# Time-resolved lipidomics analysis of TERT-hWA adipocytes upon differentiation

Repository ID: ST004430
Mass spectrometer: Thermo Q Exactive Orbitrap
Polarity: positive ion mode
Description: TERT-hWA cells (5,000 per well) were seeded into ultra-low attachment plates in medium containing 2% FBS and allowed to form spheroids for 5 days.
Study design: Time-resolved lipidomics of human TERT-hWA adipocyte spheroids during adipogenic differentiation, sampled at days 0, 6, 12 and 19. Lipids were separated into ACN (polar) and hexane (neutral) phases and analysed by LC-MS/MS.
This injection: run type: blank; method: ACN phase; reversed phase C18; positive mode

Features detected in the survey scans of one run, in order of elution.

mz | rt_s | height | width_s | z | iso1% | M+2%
451.362 | 1719 | 4.7e4 | 16 | - | - | -
425.907 | 1722 | 8.0e4 | 369 | - | - | -
285.243 | 1722 | 7.5e4 | 631 | - | - | -
524.835 | 1722 | 5.9e4 | 77 | - | - | -
286.274 | 1722 | 5.0e4 | 19 | - | - | -
284.332 | 1724 | 4.8e4 | 19 | - | - | -
309.228 | 1727 | 1.2e5 | 801 | - | - | -
276.879 | 1727 | 8.7e4 | 817 | - | - | -
427.847 | 1727 | 8.0e4 | 913 | - | - | -
258.170 | 1727 | 6.6e4 | 517 | - | - | -
350.218 | 1727 | 5.0e4 | 24 | - | - | -
371.885 | 1730 | 5.2e4 | 42 | - | - | -
295.190 | 1732 | 7.2e4 | 546 | - | - | -
399.250 | 1732 | 6.4e4 | 981 | - | - | -
273.139 | 1732 | 5.9e4 | 106 | - | - | -
389.113 | 1732 | 5.3e4 | 19 | - | - | -
379.253 | 1735 | 7.8e4 | 440 | - | - | -
498.401 | 1735 | 6.2e4 | 268 | - | - | -
305.172 | 1735 | 5.8e4 | 56 | - | - | -
257.100 | 1738 | 9.4e4 | 831 | - | - | -
292.176 | 1738 | 5.4e4 | 140 | - | - | -
493.895 | 1738 | 5.4e4 | 24 | - | - | -
287.148 | 1738 | 5.4e4 | 53 | - | - | -
367.210 | 1738 | 5.4e4 | 34 | - | - | -
429.844 | 1738 | 5.0e4 | 26 | - | - | -
277.142 | 1740 | 1.2e5 | 549 | - | - | -
333.300 | 1740 | 1.1e5 | 879 | - | - | -
344.035 | 1740 | 5.7e4 | 48 | - | - | -
311.295 | 1740 | 5.4e4 | 16 | - | - | -
291.157 | 1740 | 4.8e4 | 21 | - | - | -
320.207 | 1743 | 9.7e4 | 663 | - | - | -
265.142 | 1743 | 9.4e4 | 833 | - | - | -
476.419 | 1743 | 6.2e4 | 138 | - | - | -
536.804 | 1743 | 5.7e4 | 48 | - | - | -
334.295 | 1743 | 5.1e4 | 40 | - | - | -
281.100 | 1743 | 4.9e4 | 16 | - | - | -
349.237 | 1746 | 6.6e4 | 173 | - | - | -
326.254 | 1746 | 6.4e4 | 130 | - | - | -
252.051 | 1746 | 5.8e4 | 88 | - | - | -
364.176 | 1746 | 4.8e4 | 26 | - | - | -
304.212 | 1746 | 4.7e4 | 34 | - | - | -
688.522 | 1746 | 4.7e4 | 21 | - | - | -
283.190 | 1748 | 7.9e4 | 820 | - | - | -
357.919 | 1748 | 6.9e4 | 316 | - | - | -
568.325 | 1748 | 4.6e4 | 34 | - | - | -
297.131 | 1751 | 1.2e5 | 562 | - | - | -
709.826 | 1751 | 6.5e4 | 29 | - | - | -
387.136 | 1751 | 5.9e4 | 93 | - | - | -
563.371 | 1753 | 7.5e4 | 316 | - | - | -
288.217 | 1753 | 6.4e4 | 361 | - | - | -
272.259 | 1753 | 6.2e4 | 48 | - | - | -
283.116 | 1756 | 1.3e5 | 639 | - | - | -
306.191 | 1756 | 8.4e4 | 663 | - | - | -
400.885 | 1756 | 6.6e4 | 255 | - | - | -
268.199 | 1756 | 6.0e4 | 21 | - | - | -
291.194 | 1756 | 5.6e4 | 45 | - | - | -
322.296 | 1756 | 5.5e4 | 32 | - | - | -
378.322 | 1756 | 5.2e4 | 45 | - | - | -
592.822 | 1756 | 4.5e4 | 29 | - | - | -
366.264 | 1759 | 1.2e5 | 440 | - | - | -
293.196 | 1759 | 9.5e4 | 871 | - | - | -
285.169 | 1759 | 7.5e4 | 685 | - | - | -
538.801 | 1759 | 6.3e4 | 77 | - | - | -
405.264 | 1759 | 6.0e4 | 29 | - | - | -
418.244 | 1759 | 5.3e4 | 29 | - | - | -
339.289 | 1759 | 4.6e4 | 37 | - | - | -
251.164 | 1761 | 1.1e5 | 730 | - | - | -
300.217 | 1761 | 6.5e4 | 45 | - | - | -
276.262 | 1761 | 5.4e4 | 26 | - | - | -
389.112 | 1761 | 4.6e4 | 19 | - | - | -
325.292 | 1764 | 5.0e4 | 13 | - | - | -
513.420 | 1767 | 1.0e5 | 661 | - | - | -
284.267 | 1767 | 1.0e5 | 1009 | - | - | -
261.131 | 1767 | 5.6e4 | 21 | - | - | -
344.207 | 1767 | 5.2e4 | 21 | - | - | -
307.152 | 1767 | 5.0e4 | 72 | - | - | -
385.293 | 1767 | 4.9e4 | 21 | - | - | -
256.176 | 1769 | 9.0e4 | 985 | - | - | -
646.460 | 1769 | 7.4e4 | 188 | - | - | -
363.311 | 1772 | 5.5e4 | 24 | - | - | -
628.194 | 1772 | 5.4e4 | 29 | - | - | -
352.234 | 1772 | 5.0e4 | 21 | - | - | -
329.211 | 1772 | 4.8e4 | 32 | - | - | -
395.357 | 1775 | 1.4e5 | 892 | - | - | -
290.196 | 1775 | 6.2e4 | 284 | - | - | -
353.194 | 1775 | 5.9e4 | 72 | - | - | -
374.064 | 1775 | 5.3e4 | 32 | - | - | -
659.514 | 1777 | 6.0e4 | 32 | - | - | -
300.114 | 1777 | 5.6e4 | 40 | - | - | -
289.178 | 1780 | 7.1e4 | 58 | - | - | -
493.445 | 1780 | 4.9e4 | 32 | - | - | -
352.248 | 1783 | 1.2e5 | 650 | - | - | -
377.327 | 1783 | 9.4e4 | 839 | - | - | -
310.201 | 1783 | 9.1e4 | 42 | - | - | -
316.176 | 1783 | 8.5e4 | 655 | - | - | -
380.229 | 1783 | 6.8e4 | 175 | - | - | -
555.177 | 1783 | 6.0e4 | 263 | - | - | -
332.840 | 1783 | 5.1e4 | 29 | - | - | -
344.035 | 1783 | 4.7e4 | 21 | - | - | -
281.165 | 1785 | 1.4e5 | 464 | - | - | -
274.882 | 1785 | 1.2e5 | 839 | - | - | -
750.560 | 1785 | 1.0e5 | 491 | - | - | -
464.294 | 1785 | 8.7e4 | 493 | - | - | -
420.260 | 1785 | 8.3e4 | 520 | - | - | -
480.159 | 1785 | 7.5e4 | 770 | - | - | -
367.210 | 1785 | 6.2e4 | 117 | - | - | -
468.873 | 1785 | 6.0e4 | 117 | - | - | -
279.143 | 1785 | 4.9e4 | 32 | - | - | -
297.169 | 1788 | 9.8e4 | 485 | - | - | -
301.164 | 1788 | 6.8e4 | 374 | - | - | -
402.358 | 1788 | 6.2e4 | 88 | - | - | -
303.985 | 1791 | 7.1e4 | 361 | - | - | -
555.467 | 1791 | 7.1e4 | 241 | - | - | -
439.232 | 1791 | 5.5e4 | 35 | - | - | -
362.217 | 1793 | 1.3e5 | 833 | - | - | -
255.121 | 1793 | 9.1e4 | 730 | - | - | -
405.264 | 1793 | 5.6e4 | 13 | - | - | -
588.553 | 1793 | 5.5e4 | 21 | - | - | -
307.304 | 1793 | 4.9e4 | 11 | - | - | -
322.296 | 1796 | 6.0e4 | 48 | - | - | -
299.185 | 1796 | 5.6e4 | 29 | - | - | -
563.822 | 1796 | 5.4e4 | 24 | - | - | -
568.325 | 1796 | 5.3e4 | 24 | - | - | -
304.213 | 1796 | 5.2e4 | 19 | - | - | -
307.189 | 1796 | 4.4e4 | 21 | - | - | -
326.269 | 1799 | 1.0e5 | 440 | - | - | -
317.305 | 1799 | 9.3e4 | 831 | - | - | -
310.223 | 1799 | 7.4e4 | 706 | - | - | -
818.782 | 1799 | 7.0e4 | 16 | - | - | -
281.211 | 1799 | 5.6e4 | 29 | - | - | -
334.295 | 1799 | 5.3e4 | 37 | - | - | -
283.226 | 1801 | 8.3e4 | 935 | - | - | -
284.332 | 1801 | 7.1e4 | 101 | - | - | -
300.181 | 1801 | 6.5e4 | 66 | - | - | -
371.102 | 1801 | 5.9e4 | 231 | - | - | -
290.953 | 1801 | 5.6e4 | 32 | - | - | -
524.835 | 1801 | 5.2e4 | 27 | - | - | -
278.160 | 1801 | 5.1e4 | 19 | - | - | -
430.390 | 1801 | 4.7e4 | 24 | - | - | -
411.200 | 1801 | 4.5e4 | 16 | - | - | -
332.207 | 1807 | 1.3e5 | 762 | - | - | -
301.164 | 1807 | 7.7e4 | 165 | - | - | -
462.147 | 1807 | 7.6e4 | 170 | - | - | -
341.267 | 1807 | 5.9e4 | 51 | - | - | -
279.194 | 1807 | 5.7e4 | 61 | - | - | -
560.522 | 1807 | 5.7e4 | 53 | - | - | -
265.180 | 1809 | 1.1e5 | 722 | - | - | -
258.171 | 1809 | 7.8e4 | 183 | - | - | -
351.178 | 1809 | 7.0e4 | 244 | - | - | -
301.901 | 1812 | 1.0e5 | 833 | - | - | -
325.200 | 1812 | 1.0e5 | 783 | - | - | -
389.112 | 1812 | 5.7e4 | 27 | - | - | -
365.194 | 1812 | 5.3e4 | 21 | - | - | -
323.182 | 1812 | 4.8e4 | 27 | - | - | -
311.221 | 1815 | 7.2e4 | 857 | - | - | -
337.235 | 1817 | 1.0e5 | 993 | - | - | -
453.399 | 1817 | 9.3e4 | 724 | - | - | -
524.396 | 1817 | 6.0e4 | 162 | - | - | -
441.211 | 1820 | 6.2e4 | 355 | - | - | -
357.204 | 1820 | 5.7e4 | 59 | - | - | -
555.178 | 1820 | 5.5e4 | 56 | - | - | -
299.185 | 1820 | 5.3e4 | 29 | - | - | -
659.514 | 1820 | 5.3e4 | 19 | - | - | -
470.247 | 1823 | 9.8e4 | 658 | - | - | -
497.398 | 1823 | 7.4e4 | 350 | - | - | -
538.801 | 1823 | 5.4e4 | 98 | - | - | -
253.121 | 1823 | 5.3e4 | 42 | - | - | -
381.341 | 1825 | 6.6e4 | 244 | - | - | -
388.860 | 1825 | 5.2e4 | 42 | - | - | -
400.298 | 1828 | 7.2e4 | 451 | - | - | -
286.165 | 1828 | 5.8e4 | 34 | - | - | -
407.280 | 1831 | 6.3e4 | 85 | - | - | -
585.477 | 1831 | 5.6e4 | 43 | - | - | -
307.304 | 1831 | 5.0e4 | 19 | - | - | -
288.181 | 1833 | 1.2e5 | 833 | - | - | -
497.425 | 1833 | 9.0e4 | 759 | - | - | -
310.201 | 1833 | 6.0e4 | 103 | - | - | -
378.901 | 1833 | 5.5e4 | 19 | - | - | -
297.206 | 1833 | 5.4e4 | 88 | - | - | -
425.366 | 1836 | 1.2e5 | 775 | - | - | -
385.184 | 1836 | 1.2e5 | 754 | - | - | -
355.173 | 1836 | 6.7e4 | 165 | - | - | -
353.194 | 1836 | 6.6e4 | 13 | - | - | -
287.962 | 1839 | 1.2e5 | 414 | - | - | -
628.500 | 1839 | 1.1e5 | 724 | - | - | -
463.132 | 1839 | 6.7e4 | 122 | - | - | -
301.988 | 1839 | 6.7e4 | 93 | - | - | -
273.139 | 1839 | 6.4e4 | 21 | - | - | -
387.136 | 1839 | 5.6e4 | 58 | - | - | -
399.250 | 1844 | 6.7e4 | 159 | - | - | -
400.885 | 1844 | 5.9e4 | 29 | - | - | -
588.553 | 1844 | 5.6e4 | 32 | - | - | -
344.228 | 1847 | 1.3e5 | 565 | - | - | -
353.230 | 1847 | 5.4e4 | 48 | - | - | -
372.067 | 1847 | 5.3e4 | 19 | - | - | -
344.035 | 1847 | 5.3e4 | 24 | - | - | -
646.460 | 1847 | 5.1e4 | 11 | - | - | -
297.279 | 1849 | 7.2e4 | 369 | - | - | -
274.172 | 1849 | 5.9e4 | 21 | - | - | -
365.194 | 1849 | 5.8e4 | 19 | - | - | -
357.204 | 1852 | 5.9e4 | 24 | - | - | -
267.269 | 1852 | 5.7e4 | 58 | - | - | -
300.217 | 1852 | 4.8e4 | 53 | - | - | -
363.311 | 1854 | 5.3e4 | 19 | - | - | -
287.148 | 1854 | 5.0e4 | 26 | - | - | -
352.234 | 1857 | 6.1e4 | 64 | - | - | -
329.230 | 1857 | 5.2e4 | 19 | - | - | -
330.264 | 1860 | 4.8e4 | 21 | - | - | -
251.126 | 1865 | 1.3e5 | 847 | - | - | -
478.928 | 1865 | 7.0e4 | 188 | - | - | -
563.822 | 1865 | 5.5e4 | 50 | - | - | -
567.893 | 1865 | 5.5e4 | 45 | - | - | -
385.236 | 1868 | 1.0e5 | 919 | - | - | -
257.175 | 1868 | 6.2e4 | 419 | - | - | -
407.280 | 1868 | 5.2e4 | 24 | - | - | -
344.105 | 1870 | 1.2e5 | 1273 | - | - | -
338.232 | 1870 | 9.7e4 | 581 | - | - | -
309.284 | 1870 | 6.4e4 | 244 | - | - | -
286.165 | 1870 | 5.7e4 | 37 | - | - | -
297.206 | 1870 | 5.7e4 | 37 | - | - | -
311.295 | 1870 | 5.7e4 | 93 | - | - | -
421.889 | 1870 | 5.0e4 | 34 | - | - | -
344.866 | 1873 | 1.3e5 | 1162 | - | - | -
335.175 | 1873 | 9.2e4 | 868 | - | - | -
399.200 | 1873 | 7.3e4 | 794 | - | - | -
613.184 | 1873 | 6.7e4 | 167 | - | - | -
672.527 | 1873 | 6.3e4 | 80 | - | - | -
300.114 | 1876 | 5.5e4 | 24 | - | - | -
371.102 | 1878 | 6.1e4 | 48 | - | - | -
319.285 | 1878 | 5.9e4 | 138 | - | - | -
498.401 | 1878 | 5.8e4 | 93 | - | - | -
493.895 | 1878 | 5.8e4 | 40 | - | - | -
268.199 | 1878 | 5.8e4 | 26 | - | - | -
306.264 | 1878 | 5.7e4 | 24 | - | - | -
267.158 | 1881 | 1.4e5 | 663 | - | - | -
524.835 | 1881 | 5.6e4 | 32 | - | - | -
371.885 | 1881 | 5.4e4 | 58 | - | - | -
334.295 | 1881 | 5.1e4 | 29 | - | - | -
338.269 | 1884 | 1.3e5 | 459 | - | - | -
295.152 | 1884 | 1.2e5 | 953 | - | - | -
429.320 | 1884 | 5.7e4 | 24 | - | - | -
420.969 | 1886 | 1.0e5 | 239 | - | - | -
420.260 | 1886 | 7.0e4 | 85 | - | - | -
283.176 | 1886 | 6.9e4 | 294 | - | - | -
322.296 | 1886 | 5.7e4 | 34 | - | - | -
316.212 | 1886 | 5.5e4 | 40 | - | - | -
273.139 | 1886 | 5.1e4 | 19 | - | - | -
317.136 | 1889 | 9.9e4 | 884 | - | - | -
555.178 | 1889 | 5.9e4 | 69 | - | - | -
289.178 | 1889 | 5.8e4 | 154 | - | - | -
409.220 | 1889 | 4.5e4 | 21 | - | - | -
752.792 | 1892 | 7.0e4 | 103 | - | - | -
272.259 | 1892 | 5.8e4 | 61 | - | - | -
279.144 | 1892 | 4.6e4 | 37 | - | - | -
251.201 | 1894 | 1.3e5 | 647 | - | - | -
302.197 | 1894 | 1.1e5 | 1311 | - | - | -
964.786 | 1894 | 5.7e4 | 40 | - | - | -
353.230 | 1894 | 4.9e4 | 37 | - | - | -
364.176 | 1894 | 4.4e4 | 19 | - | - | -
468.873 | 1897 | 6.5e4 | 72 | - | - | -
439.873 | 1897 | 5.9e4 | 125 | - | - | -
389.113 | 1897 | 4.9e4 | 24 | - | - | -
369.189 | 1899 | 1.2e5 | 732 | - | - | -
585.450 | 1899 | 7.0e4 | 58 | - | - | -
416.374 | 1899 | 6.1e4 | 207 | - | - | -
295.116 | 1902 | 1.3e5 | 661 | - | - | -
388.255 | 1902 | 7.5e4 | 820 | - | - | -
353.194 | 1902 | 6.4e4 | 98 | - | - | -
267.232 | 1902 | 6.2e4 | 90 | - | - | -
563.822 | 1902 | 4.8e4 | 19 | - | - | -
306.944 | 1905 | 1.3e5 | 361 | - | - | -
644.496 | 1905 | 1.1e5 | 802 | - | - | -
252.051 | 1905 | 7.4e4 | 122 | - | - | -
269.075 | 1905 | 6.9e4 | 138 | - | - | -
410.940 | 1905 | 6.1e4 | 85 | - | - | -
309.284 | 1905 | 6.0e4 | 58 | - | - | -
291.157 | 1905 | 5.3e4 | 50 | - | - | -
281.211 | 1905 | 5.2e4 | 61 | - | - | -
264.910 | 1905 | 4.8e4 | 11 | - | - | -
276.262 | 1905 | 4.7e4 | 24 | - | - | -
305.172 | 1907 | 6.8e4 | 56 | - | - | -
536.804 | 1907 | 6.6e4 | 157 | - | - | -
626.213 | 1907 | 6.5e4 | 72 | - | - | -
332.897 | 1907 | 6.2e4 | 48 | - | - | -
367.210 | 1907 | 5.8e4 | 42 | - | - | -
329.231 | 1907 | 5.5e4 | 42 | - | - | -
322.296 | 1907 | 5.5e4 | 37 | - | - | -
287.148 | 1907 | 4.8e4 | 19 | - | - | -
323.147 | 1910 | 1.3e5 | 836 | - | - | -
308.941 | 1910 | 1.2e5 | 400 | - | - | -
602.851 | 1910 | 1.0e5 | 279 | - | - | -
253.105 | 1910 | 7.4e4 | 615 | - | - | -
538.801 | 1910 | 5.8e4 | 50 | - | - | -
357.204 | 1910 | 5.6e4 | 45 | - | - | -
774.274 | 1910 | 5.5e4 | 61 | - | - | -
284.332 | 1910 | 5.4e4 | 69 | - | - | -
325.163 | 1913 | 1.3e5 | 807 | - | - | -
381.189 | 1913 | 1.0e5 | 794 | - | - | -
538.164 | 1913 | 6.4e4 | 74 | - | - | -
339.179 | 1913 | 6.0e4 | 146 | - | - | -
307.152 | 1913 | 6.0e4 | 101 | - | - | -
290.953 | 1913 | 5.9e4 | 56 | - | - | -
300.114 | 1913 | 5.5e4 | 35 | - | - | -
341.267 | 1913 | 5.2e4 | 24 | - | - | -
311.185 | 1915 | 9.6e4 | 597 | - | - | -
351.330 | 1915 | 9.6e4 | 993 | - | - | -
601.472 | 1915 | 6.4e4 | 202 | - | - | -
588.553 | 1915 | 6.0e4 | 77 | - | - | -
536.861 | 1915 | 5.1e4 | 19 | - | - | -
391.108 | 1918 | 1.2e5 | 964 | - | - | -
255.196 | 1918 | 1.1e5 | 892 | - | - | -
670.838 | 1918 | 8.5e4 | 215 | - | - | -
455.314 | 1918 | 7.7e4 | 990 | - | - | -
257.211 | 1918 | 6.1e4 | 13 | - | - | -
439.232 | 1918 | 5.6e4 | 21 | - | - | -
253.142 | 1921 | 1.2e5 | 796 | - | - | -
278.269 | 1921 | 7.9e4 | 924 | - | - | -
279.194 | 1921 | 6.2e4 | 24 | - | - | -
646.460 | 1921 | 5.1e4 | 35 | - | - | -
833.243 | 1921 | 4.7e4 | 24 | - | - | -
442.302 | 1923 | 1.1e5 | 1047 | - | - | -
298.246 | 1923 | 7.1e4 | 48 | - | - | -
374.327 | 1923 | 6.0e4 | 56 | - | - | -
371.885 | 1923 | 5.8e4 | 21 | - | - | -
385.155 | 1926 | 1.0e5 | 329 | - | - | -
394.302 | 1926 | 9.9e4 | 1244 | - | - | -
367.173 | 1926 | 9.8e4 | 836 | - | - | -
397.184 | 1926 | 8.7e4 | 730 | - | - | -
348.202 | 1926 | 5.9e4 | 35 | - | - | -
421.889 | 1926 | 5.1e4 | 29 | - | - | -
286.908 | 1929 | 1.1e5 | 977 | - | - | -
469.394 | 1929 | 1.0e5 | 873 | - | - | -
277.178 | 1929 | 7.4e4 | 1006 | - | - | -
628.194 | 1929 | 6.6e4 | 146 | - | - | -
276.145 | 1929 | 5.8e4 | 61 | - | - | -
328.249 | 1929 | 5.4e4 | 29 | - | - | -
309.168 | 1931 | 9.3e4 | 783 | - | - | -
265.105 | 1931 | 7.5e4 | 701 | - | - | -
305.246 | 1931 | 6.9e4 | 260 | - | - | -
665.462 | 1931 | 6.8e4 | 21 | - | - | -
429.262 | 1934 | 1.3e5 | 836 | - | - | -
573.851 | 1934 | 1.2e5 | 241 | - | - | -
281.136 | 1934 | 1.1e5 | 666 | - | - | -
279.121 | 1934 | 7.4e4 | 767 | - | - | -
310.223 | 1934 | 6.6e4 | 72 | - | - | -
316.212 | 1934 | 6.1e4 | 42 | - | - | -
334.332 | 1934 | 4.9e4 | 29 | - | - | -
389.112 | 1934 | 4.8e4 | 19 | - | - | -
534.864 | 1937 | 1.4e5 | 427 | - | - | -
281.248 | 1937 | 1.2e5 | 839 | - | - | -
641.839 | 1937 | 1.1e5 | 252 | - | - | -
343.173 | 1937 | 9.8e4 | 703 | - | - | -
738.826 | 1937 | 6.5e4 | 72 | - | - | -
545.894 | 1937 | 6.3e4 | 29 | - | - | -
349.237 | 1937 | 5.8e4 | 27 | - | - | -
286.165 | 1937 | 5.8e4 | 50 | - | - | -
311.295 | 1937 | 5.7e4 | 48 | - | - | -
357.920 | 1937 | 5.0e4 | 21 | - | - | -
285.965 | 1939 | 1.2e5 | 416 | - | - | -
271.153 | 1939 | 1.1e5 | 884 | - | - | -
616.817 | 1939 | 9.6e4 | 276 | - | - | -
439.873 | 1939 | 5.7e4 | 27 | - | - | -
803.544 | 1939 | 5.7e4 | 29 | - | - | -
339.142 | 1942 | 1.3e5 | 751 | - | - | -
400.234 | 1942 | 1.0e5 | 661 | - | - | -
709.826 | 1942 | 8.1e4 | 175 | - | - | -
352.234 | 1942 | 6.5e4 | 13 | - | - | -
563.371 | 1942 | 6.1e4 | 101 | - | - | -
448.351 | 1942 | 5.8e4 | 24 | - | - | -
886.769 | 1942 | 5.7e4 | 42 | - | - | -
344.035 | 1942 | 5.6e4 | 40 | - | - | -
346.032 | 1942 | 5.5e4 | 29 | - | - | -
293.136 | 1945 | 8.9e4 | 868 | - | - | -
684.804 | 1945 | 8.3e4 | 236 | - | - | -
327.382 | 1945 | 7.1e4 | 658 | - | - | -
427.246 | 1945 | 6.3e4 | 19 | - | - | -
585.477 | 1945 | 5.7e4 | 72 | - | - | -
327.179 | 1947 | 1.1e5 | 873 | - | - | -
301.988 | 1947 | 5.7e4 | 16 | - | - | -
309.131 | 1950 | 1.1e5 | 804 | - | - | -
750.795 | 1950 | 1.0e5 | 170 | - | - | -
383.169 | 1950 | 9.3e4 | 597 | - | - | -
818.782 | 1950 | 7.5e4 | 143 | - | - | -
432.281 | 1950 | 5.3e4 | 27 | - | - | -
353.158 | 1953 | 7.7e4 | 796 | - | - | -
443.335 | 1955 | 1.4e5 | 85 | - | - | -
311.256 | 1955 | 1.3e5 | 1220 | - | - | -
762.821 | 1955 | 1.3e5 | 19 | - | - | -
787.842 | 1955 | 1.3e5 | 29 | - | - | -
313.236 | 1955 | 1.2e5 | 650 | - | - | -
816.843 | 1955 | 1.2e5 | 13 | - | - | -
830.809 | 1955 | 1.2e5 | 13 | - | - | -
355.282 | 1955 | 1.0e5 | 189 | - | - | -
556.944 | 1955 | 1.0e5 | 188 | - | - | -
399.309 | 1955 | 1.0e5 | 247 | - | - | -
345.898 | 1955 | 9.7e4 | 13 | - | - | -
315.179 | 1955 | 9.4e4 | 833 | - | - | -
271.190 | 1955 | 8.2e4 | 836 | - | - | -
884.832 | 1955 | 7.6e4 | 21 | - | - | -
624.932 | 1955 | 7.3e4 | 26 | - | - | -
